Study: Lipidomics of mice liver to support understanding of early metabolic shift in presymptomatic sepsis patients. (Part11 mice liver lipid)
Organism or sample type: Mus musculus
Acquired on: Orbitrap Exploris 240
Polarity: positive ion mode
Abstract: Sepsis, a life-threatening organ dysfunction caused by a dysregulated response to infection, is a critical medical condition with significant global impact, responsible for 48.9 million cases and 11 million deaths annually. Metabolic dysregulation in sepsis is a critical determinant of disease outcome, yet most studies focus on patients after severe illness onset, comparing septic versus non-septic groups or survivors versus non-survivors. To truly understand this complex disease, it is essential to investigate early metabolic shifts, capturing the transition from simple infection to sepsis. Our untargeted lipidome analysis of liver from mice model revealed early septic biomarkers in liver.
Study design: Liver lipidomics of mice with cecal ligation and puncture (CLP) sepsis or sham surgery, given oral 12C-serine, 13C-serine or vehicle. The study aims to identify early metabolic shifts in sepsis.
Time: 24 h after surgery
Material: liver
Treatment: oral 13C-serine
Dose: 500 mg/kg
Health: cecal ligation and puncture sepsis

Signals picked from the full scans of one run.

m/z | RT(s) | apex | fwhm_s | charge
726.530 | 288 | 4.5e6 | 5 | 1
670.467 | 288 | 5.2e6 | 5 | -
552.197 | 291 | 1.2e7 | 5 | -
762.180 | 295 | 9.5e7 | 5 | 1
790.211 | 295 | 8.7e6 | 6 | 1
836.199 | 297 | 5.0e6 | 5 | 1
568.457 | 301 | 4.6e6 | 5 | 1
686.182 | 314 | 8.6e6 | 5 | 1
780.554 | 316 | 1.6e7 | 6 | 1
790.211 | 316 | 1.9e7 | 6 | 1
762.180 | 317 | 6.3e7 | 5 | 1
804.226 | 317 | 6.5e6 | 6 | 1
783.109 | 317 | 6.1e6 | 5 | 1
767.135 | 317 | 5.8e6 | 5 | 1
804.553 | 321 | 1.0e7 | 11 | 1
854.569 | 322 | 5.1e6 | 7 | 1
670.242 | 324 | 2.9e8 | 5 | 1
698.274 | 324 | 9.8e6 | 6 | 1
593.158 | 324 | 8.4e6 | 5 | 1
912.197 | 324 | 6.7e6 | 6 | 1
202.078 | 325 | 4.4e6 | 5 | 1
876.560 | 331 | 5.8e6 | 6 | 1
762.180 | 332 | 1.4e7 | 5 | 1
790.212 | 332 | 9.4e6 | 5 | 1
912.197 | 339 | 8.7e6 | 7 | 1
940.228 | 339 | 4.5e6 | 6 | 1
830.569 | 340 | 9.8e7 | 7 | 1
902.575 | 341 | 5.4e6 | 7 | 1
780.554 | 343 | 1.0e7 | 7 | 1
686.182 | 344 | 1.1e8 | 5 | 1
742.244 | 344 | 8.3e6 | 5 | 1
730.538 | 344 | 8.0e6 | 7 | 1
836.199 | 345 | 7.0e6 | 6 | 1
804.553 | 347 | 6.2e6 | 7 | 1
912.197 | 349 | 1.3e7 | 7 | 1
940.228 | 350 | 7.2e6 | 7 | 1
968.260 | 350 | 4.3e6 | 7 | 1
626.215 | 351 | 7.3e7 | 6 | 1
654.247 | 353 | 6.1e6 | 5 | 1
762.180 | 357 | 1.4e7 | 6 | 1
790.212 | 357 | 7.5e6 | 5 | 1
828.551 | 363 | 5.6e6 | 5 | 1
806.569 | 364 | 1.2e8 | 7 | 1
780.554 | 364 | 3.3e7 | 6 | 1
788.522 | 364 | 2.8e7 | 6 | 1
702.214 | 364 | 1.3e7 | 6 | 1
685.187 | 364 | 6.2e6 | 6 | -
686.186 | 364 | 5.8e6 | 6 | 1
595.136 | 364 | 5.0e6 | 6 | 1
756.554 | 364 | 6.2e7 | 13 | 1
878.282 | 368 | 7.3e7 | 8 | 1
906.313 | 368 | 5.2e7 | 7 | 1
202.078 | 368 | 2.5e7 | 7 | 1
815.213 | 368 | 1.6e7 | 7 | 1
851.166 | 368 | 8.8e6 | 7 | -
359.029 | 368 | 5.3e6 | 6 | 1
850.251 | 369 | 1.8e9 | 7 | 1
892.298 | 369 | 1.8e7 | 8 | 1
872.181 | 369 | 1.1e7 | 8 | 1
851.144 | 369 | 1.1e7 | 7 | 1
871.180 | 369 | 1.1e7 | 8 | -
355.070 | 369 | 8.7e6 | 7 | 1
203.086 | 369 | 5.4e6 | 7 | -
371.101 | 369 | 5.2e6 | 6 | -
877.261 | 369 | 4.2e6 | 8 | -
299.062 | 370 | 7.1e6 | 7 | 1
268.978 | 370 | 4.8e6 | 6 | -
832.584 | 371 | 4.5e6 | 10 | 1
626.216 | 374 | 1.7e7 | 7 | 1
730.245 | 376 | 1.7e7 | 7 | 1
723.143 | 376 | 6.4e6 | 7 | 1
702.214 | 377 | 6.6e7 | 7 | 1
685.187 | 377 | 1.7e7 | 6 | 1
595.137 | 377 | 1.4e7 | 7 | 1
744.261 | 377 | 5.7e6 | 7 | 1
782.569 | 379 | 5.5e8 | 7 | 1
804.551 | 379 | 2.4e7 | 6 | 1
820.525 | 379 | 6.2e6 | 6 | 1
836.199 | 380 | 9.5e6 | 6 | 1
768.554 | 381 | 4.9e6 | 7 | -
626.216 | 387 | 1.1e7 | 10 | 1
764.522 | 390 | 1.2e7 | 15 | 1
730.245 | 391 | 5.2e7 | 8 | 1
728.229 | 391 | 6.1e6 | 6 | 1
702.213 | 392 | 2.3e8 | 6 | 1
595.137 | 392 | 4.2e7 | 7 | 1
667.177 | 392 | 2.0e7 | 6 | 1
744.260 | 392 | 1.6e7 | 9 | 1
758.276 | 392 | 5.1e6 | 7 | 1
723.143 | 392 | 1.4e7 | 8 | 1
685.187 | 392 | 1.0e7 | 7 | -
686.187 | 392 | 7.8e6 | 6 | 1
707.169 | 393 | 1.8e7 | 8 | 1
756.554 | 396 | 1.6e8 | 7 | 1
369.352 | 396 | 4.8e6 | 9 | -
744.554 | 398 | 4.1e7 | 7 | 1
790.538 | 398 | 1.3e7 | 6 | 1
703.575 | 401 | 8.4e7 | 8 | 1
830.558 | 403 | 7.1e6 | 12 | 1
845.528 | 403 | 6.0e6 | 12 | -
202.078 | 406 | 1.8e7 | 8 | 1
826.044 | 406 | 5.0e6 | 8 | -
806.569 | 407 | 2.6e9 | 8 | 1
740.522 | 407 | 5.3e7 | 7 | 1
844.525 | 408 | 1.1e7 | 12 | -
825.543 | 408 | 5.2e6 | 7 | 1
828.551 | 409 | 4.2e7 | 12 | 1
770.570 | 411 | 1.3e7 | 10 | 1
706.539 | 411 | 4.2e6 | 6 | 1
738.647 | 418 | 4.9e6 | 7 | 1
832.585 | 419 | 2.4e8 | 9 | 1
854.567 | 420 | 1.3e7 | 7 | 1
836.543 | 421 | 8.4e6 | 7 | 1
744.260 | 429 | 2.3e8 | 7 | 1
772.292 | 430 | 1.2e7 | 7 | 1
732.554 | 432 | 3.1e7 | 13 | 1
536.165 | 432 | 8.5e6 | 8 | 1
627.535 | 435 | 1.2e7 | 7 | -
904.591 | 436 | 7.6e7 | 7 | 1
887.564 | 436 | 1.9e7 | 7 | 1
203.086 | 436 | 4.4e6 | 9 | -
202.078 | 436 | 2.0e7 | 9 | 1
858.599 | 436 | 9.4e6 | 8 | 1
628.539 | 437 | 6.2e6 | 7 | 1
782.569 | 438 | 2.6e9 | 8 | 1
764.522 | 438 | 5.3e8 | 7 | 1
786.504 | 440 | 5.9e6 | 12 | 1
804.551 | 441 | 2.8e7 | 14 | 1
820.524 | 441 | 8.1e6 | 14 | 1
830.567 | 448 | 1.2e7 | 8 | 1
880.261 | 448 | 1.0e7 | 5 | 1
908.293 | 448 | 5.9e6 | 5 | 1
760.201 | 449 | 4.4e7 | 7 | 1
852.230 | 449 | 3.9e7 | 7 | 1
817.193 | 449 | 5.9e6 | 7 | -
808.585 | 450 | 3.5e8 | 10 | 1
818.193 | 450 | 5.4e6 | 6 | 1
820.584 | 451 | 1.2e7 | 7 | 1
790.538 | 451 | 1.5e8 | 8 | 1
812.544 | 453 | 8.2e6 | 7 | 1
793.550 | 453 | 6.6e6 | 8 | -
763.585 | 453 | 5.3e6 | 8 | -
202.078 | 454 | 2.9e7 | 10 | -
758.569 | 455 | 4.9e9 | 10 | 1
203.086 | 456 | 6.1e6 | 10 | -
1156.322 | 456 | 4.3e6 | 10 | 2
779.228 | 457 | 7.1e6 | 9 | 1
835.604 | 457 | 7.0e6 | 12 | -
1148.337 | 457 | 5.4e6 | 10 | 2
203.081 | 457 | 4.3e6 | 9 | -
777.540 | 458 | 5.6e6 | 10 | 2
741.194 | 458 | 1.8e7 | 8 | 1
769.556 | 458 | 5.3e6 | 12 | 2
776.232 | 459 | 2.5e7 | 9 | 1
1149.347 | 460 | 6.3e6 | 8 | -
744.197 | 460 | 4.5e6 | 8 | -
780.551 | 460 | 4.2e7 | 16 | 1
796.525 | 462 | 9.8e6 | 16 | 1
700.234 | 468 | 5.5e7 | 8 | 1
784.508 | 469 | 5.0e6 | 8 | -
823.545 | 469 | 4.5e6 | 12 | 1
820.585 | 470 | 3.3e7 | 8 | 1
762.503 | 470 | 5.0e6 | 10 | 1
784.585 | 471 | 1.0e9 | 9 | 1
834.600 | 471 | 1.0e7 | 9 | 1
740.522 | 471 | 2.0e8 | 8 | 1
806.567 | 471 | 3.3e7 | 13 | 1
822.540 | 471 | 8.4e6 | 12 | -
1480.039 | 471 | 5.5e6 | 6 | 1
946.200 | 480 | 7.1e6 | 8 | 1
945.199 | 480 | 6.2e6 | 8 | -
359.028 | 480 | 4.8e6 | 9 | 1
924.270 | 481 | 1.2e9 | 8 | 1
967.319 | 481 | 1.3e7 | 9 | 1
889.232 | 481 | 8.0e6 | 8 | 1
925.367 | 481 | 5.0e6 | 10 | 1
952.301 | 481 | 6.9e7 | 8 | 1
980.332 | 481 | 3.7e7 | 8 | 1
925.148 | 481 | 8.1e6 | 8 | 1
925.392 | 481 | 7.4e6 | 9 | 1
743.174 | 482 | 6.2e6 | 9 | 1
926.171 | 482 | 5.6e6 | 8 | 1
925.173 | 482 | 5.3e6 | 8 | -
355.070 | 482 | 4.8e6 | 8 | -
966.316 | 483 | 1.4e7 | 10 | -
850.251 | 483 | 1.5e7 | 10 | 1
815.214 | 483 | 4.7e6 | 10 | -
202.078 | 484 | 1.5e7 | 11 | 1
788.519 | 486 | 4.2e6 | 10 | 1
766.538 | 487 | 7.6e7 | 10 | 1
796.585 | 487 | 7.3e6 | 10 | 1
857.185 | 487 | 6.1e6 | 9 | -
858.184 | 487 | 5.7e6 | 9 | 1
880.261 | 488 | 2.7e7 | 8 | 1
852.230 | 489 | 5.0e7 | 9 | 1
753.613 | 489 | 4.3e7 | 9 | 1
894.277 | 489 | 7.7e6 | 9 | 1
817.192 | 489 | 7.0e6 | 7 | 1
873.159 | 489 | 4.8e6 | 9 | 1
908.293 | 490 | 1.6e7 | 9 | 1
716.522 | 490 | 7.9e7 | 8 | 1
808.585 | 490 | 3.7e7 | 10 | 1
810.599 | 490 | 3.0e7 | 8 | 1
818.606 | 490 | 4.2e6 | 9 | 1
784.585 | 492 | 1.8e8 | 10 | 1
746.569 | 492 | 8.8e6 | 9 | 1
766.575 | 492 | 6.8e6 | 8 | 1
806.567 | 494 | 1.1e7 | 10 | 1
776.232 | 495 | 7.0e6 | 9 | 1
748.528 | 495 | 4.8e6 | 8 | 1
700.234 | 500 | 5.1e6 | 9 | 1
778.538 | 505 | 4.8e6 | 9 | 1
627.439 | 505 | 4.4e6 | 8 | 1
796.585 | 506 | 2.4e7 | 8 | 1
611.465 | 506 | 4.8e6 | 8 | 1
606.509 | 506 | 4.2e6 | 7 | 1
742.538 | 507 | 6.3e7 | 9 | 1
810.600 | 507 | 2.1e7 | 10 | 1
772.585 | 507 | 1.8e7 | 9 | 1
834.600 | 507 | 4.8e6 | 9 | 1
768.590 | 518 | 5.5e6 | 11 | 1
772.585 | 528 | 3.0e7 | 11 | 1
794.606 | 530 | 5.4e6 | 14 | 1
1104.170 | 536 | 4.9e6 | 12 | 1
724.528 | 538 | 8.2e6 | 9 | 1
810.601 | 538 | 1.5e7 | 9 | 1
744.590 | 540 | 5.6e6 | 9 | 1
731.606 | 540 | 4.8e6 | 9 | 1
834.600 | 542 | 5.0e8 | 9 | 1
856.582 | 542 | 2.7e7 | 10 | 1
872.557 | 542 | 7.6e6 | 9 | 1
754.538 | 544 | 7.1e6 | 9 | 1
756.550 | 546 | 4.4e6 | 8 | 1
734.569 | 547 | 6.0e7 | 9 | 1
860.616 | 547 | 6.2e6 | 9 | 1
810.601 | 562 | 8.8e6 | 10 | 1
703.469 | 562 | 5.0e6 | 16 | 1
687.496 | 563 | 6.0e6 | 15 | 1
760.585 | 567 | 8.6e8 | 10 | 1
782.567 | 567 | 3.9e7 | 11 | 1
682.541 | 567 | 1.7e7 | 10 | 1
798.541 | 567 | 9.9e6 | 10 | 1
202.078 | 568 | 7.2e6 | 10 | -
818.279 | 570 | 1.6e8 | 9 | 1
846.310 | 570 | 5.5e6 | 10 | -
847.311 | 570 | 5.1e6 | 9 | 1
926.251 | 572 | 6.0e6 | 12 | 1
610.184 | 572 | 1.5e7 | 9 | 1
560.502 | 577 | 7.6e6 | 7 | 1
538.519 | 578 | 1.2e7 | 9 | 1
520.509 | 578 | 7.6e6 | 10 | -
810.680 | 581 | 5.1e6 | 9 | 1
849.560 | 581 | 4.3e6 | 13 | -
832.582 | 582 | 2.9e7 | 13 | -
810.600 | 583 | 9.1e8 | 10 | 1
792.554 | 583 | 1.8e8 | 9 | 1
786.601 | 585 | 1.4e8 | 11 | 1
833.586 | 585 | 1.5e7 | 13 | -
814.535 | 585 | 5.0e6 | 12 | 1
848.556 | 585 | 7.9e6 | 13 | -
808.583 | 586 | 5.3e6 | 14 | 1
894.186 | 589 | 4.8e7 | 10 | 1
836.616 | 589 | 3.0e7 | 10 | 1
834.220 | 589 | 2.0e7 | 9 | 1
760.585 | 591 | 8.6e7 | 3 | 1
834.599 | 591 | 2.7e7 | 3 | 1
734.570 | 591 | 7.2e6 | 3 | 1
922.217 | 592 | 1.1e7 | 8 | 1
824.556 | 604 | 1.1e7 | 15 | -
786.524 | 604 | 8.0e6 | 11 | -
808.582 | 605 | 4.4e7 | 14 | -
768.554 | 605 | 5.9e6 | 10 | 1
786.600 | 606 | 1.5e9 | 10 | 1
1190.889 | 607 | 5.1e6 | 9 | 2
798.090 | 607 | 4.2e6 | 10 | 2
809.585 | 608 | 2.2e7 | 14 | -
984.236 | 608 | 1.3e7 | 10 | 1
786.696 | 608 | 1.1e7 | 10 | 1
202.078 | 608 | 9.4e6 | 12 | 1
825.559 | 608 | 5.7e6 | 14 | 1
812.616 | 612 | 2.6e7 | 12 | 1
658.540 | 614 | 5.4e6 | 11 | 1
1044.203 | 615 | 1.3e7 | 11 | 1
774.253 | 622 | 3.5e7 | 9 | 1
862.251 | 623 | 1.3e7 | 10 | 1
876.266 | 623 | 4.3e6 | 8 | 1
817.193 | 623 | 8.9e6 | 10 | -
834.220 | 626 | 9.6e7 | 10 | 1
848.616 | 626 | 7.0e6 | 10 | 1
818.194 | 627 | 7.4e6 | 9 | 1
684.556 | 627 | 5.6e6 | 9 | 1
1054.351 | 627 | 2.4e7 | 13 | 1
1058.350 | 628 | 8.3e6 | 12 | -
1042.337 | 628 | 6.7e6 | 13 | 1
744.553 | 628 | 4.5e6 | 12 | -
768.554 | 629 | 3.7e8 | 10 | 1
1026.320 | 629 | 5.6e7 | 9 | 1
202.078 | 629 | 1.4e7 | 12 | 1
608.525 | 629 | 8.4e6 | 10 | 1
999.426 | 629 | 4.7e6 | 12 | 1
706.495 | 629 | 4.6e6 | 9 | 1
998.289 | 629 | 7.4e8 | 11 | 1
1040.335 | 629 | 7.7e6 | 13 | -
999.153 | 629 | 5.1e6 | 10 | 1
790.535 | 630 | 1.1e7 | 14 | 1
736.543 | 631 | 6.9e7 | 11 | 1
1057.350 | 631 | 1.4e7 | 12 | -
1041.337 | 631 | 7.9e6 | 14 | -
1006.288 | 631 | 4.7e6 | 11 | 1
663.454 | 632 | 3.5e7 | 9 | 1
680.480 | 632 | 2.3e7 | 10 | 1
722.528 | 633 | 9.2e6 | 12 | 1
708.512 | 634 | 2.3e7 | 10 | 1
794.569 | 635 | 8.7e6 | 10 | 1
685.436 | 635 | 4.2e6 | 9 | 1
984.237 | 641 | 1.1e7 | 11 | 1
834.220 | 652 | 8.1e6 | 10 | 1
676.588 | 652 | 8.1e6 | 11 | 1
634.541 | 653 | 7.2e7 | 9 | 1
662.572 | 653 | 2.1e7 | 10 | 1
720.590 | 653 | 4.9e6 | 11 | 1
1256.003 | 654 | 5.8e6 | 9 | 1
744.554 | 655 | 5.7e7 | 11 | 1
639.496 | 655 | 5.0e7 | 10 | 1
655.470 | 655 | 2.9e7 | 11 | 1
836.616 | 655 | 8.3e6 | 10 | 1
774.601 | 655 | 6.5e6 | 11 | 1
812.616 | 656 | 3.7e7 | 10 | 1
1044.204 | 669 | 5.2e6 | 27 | 1
834.220 | 684 | 2.9e7 | 11 | 1
800.616 | 702 | 7.5e6 | 14 | 1
684.556 | 709 | 5.1e6 | 14 | 1
984.237 | 725 | 7.6e6 | 13 | 1
684.203 | 734 | 1.1e7 | 11 | 1
920.329 | 750 | 5.0e6 | 11 | 1
892.298 | 752 | 1.1e8 | 10 | 1
789.620 | 752 | 1.7e7 | 15 | -
790.623 | 754 | 4.9e6 | 14 | 1
788.616 | 754 | 3.3e7 | 15 | -
908.238 | 758 | 8.3e6 | 12 | 1
1012.268 | 782 | 5.4e6 | 7 | 1
984.237 | 783 | 1.5e7 | 10 | 1
610.541 | 787 | 3.7e7 | 5 | 1
615.496 | 787 | 2.8e7 | 5 | 1
631.470 | 787 | 9.7e6 | 6 | 1
774.253 | 788 | 3.5e7 | 4 | 1
667.176 | 788 | 1.2e7 | 5 | 1
757.226 | 788 | 8.5e6 | 5 | 1
1128.370 | 790 | 7.1e7 | 5 | 1
1093.236 | 790 | 7.3e6 | 3 | 1
355.070 | 790 | 7.0e6 | 4 | 1
1075.428 | 790 | 4.3e6 | 4 | -
1072.308 | 791 | 1.4e9 | 4 | 1
1100.338 | 791 | 4.4e7 | 5 | 1
202.078 | 791 | 3.0e7 | 5 | 1
1114.354 | 791 | 1.7e7 | 5 | 1
1073.156 | 791 | 1.0e7 | 4 | 1
1073.460 | 791 | 9.6e6 | 4 | 1
814.632 | 791 | 8.4e6 | 7 | 1
1073.430 | 791 | 7.7e6 | 4 | -
203.086 | 791 | 6.8e6 | 5 | -
1073.187 | 791 | 6.6e6 | 4 | 1
299.062 | 791 | 5.3e6 | 5 | -
1099.322 | 791 | 5.2e6 | 5 | -
359.028 | 791 | 5.1e6 | 5 | 1
285.010 | 791 | 5.1e6 | 3 | -
1037.271 | 791 | 5.1e6 | 3 | -
1135.253 | 791 | 4.6e6 | 5 | -
268.978 | 791 | 4.4e6 | 4 | -
1038.268 | 792 | 6.8e6 | 4 | 1
984.237 | 792 | 3.4e7 | 9 | 1
1040.300 | 792 | 1.8e7 | 4 | 1
636.556 | 793 | 2.0e8 | 4 | 1
641.512 | 793 | 7.4e7 | 5 | 1
848.272 | 793 | 7.0e7 | 3 | 1
1260.034 | 793 | 1.2e7 | 4 | 1
601.518 | 793 | 7.0e6 | 4 | 1
1059.256 | 793 | 6.4e6 | 3 | 1
968.211 | 793 | 6.2e6 | 5 | 1
1058.254 | 793 | 5.8e6 | 4 | -
967.210 | 793 | 5.6e6 | 4 | -
1012.267 | 793 | 5.2e6 | 9 | 1
619.530 | 793 | 4.3e6 | 5 | 1
657.485 | 794 | 2.0e7 | 5 | 1
664.588 | 794 | 1.9e7 | 4 | 1
678.603 | 794 | 1.2e7 | 4 | 1
774.254 | 797 | 5.0e6 | 4 | 1
908.238 | 802 | 4.7e6 | 3 | 1
1100.267 | 802 | 8.6e6 | 6 | 1
1044.204 | 803 | 1.7e7 | 6 | 1
1194.221 | 803 | 4.2e6 | 23 | -
1135.254 | 804 | 1.3e7 | 6 | 1
1072.234 | 804 | 4.4e6 | 6 | 1
662.572 | 804 | 6.6e6 | 5 | 1
667.527 | 804 | 5.1e6 | 5 | 1
744.206 | 805 | 5.0e6 | 4 | 1
1195.222 | 805 | 4.9e6 | 27 | 1
924.270 | 805 | 7.3e6 | 4 | 1
786.307 | 809 | 1.3e7 | 3 | 1
990.185 | 809 | 5.8e6 | 5 | -
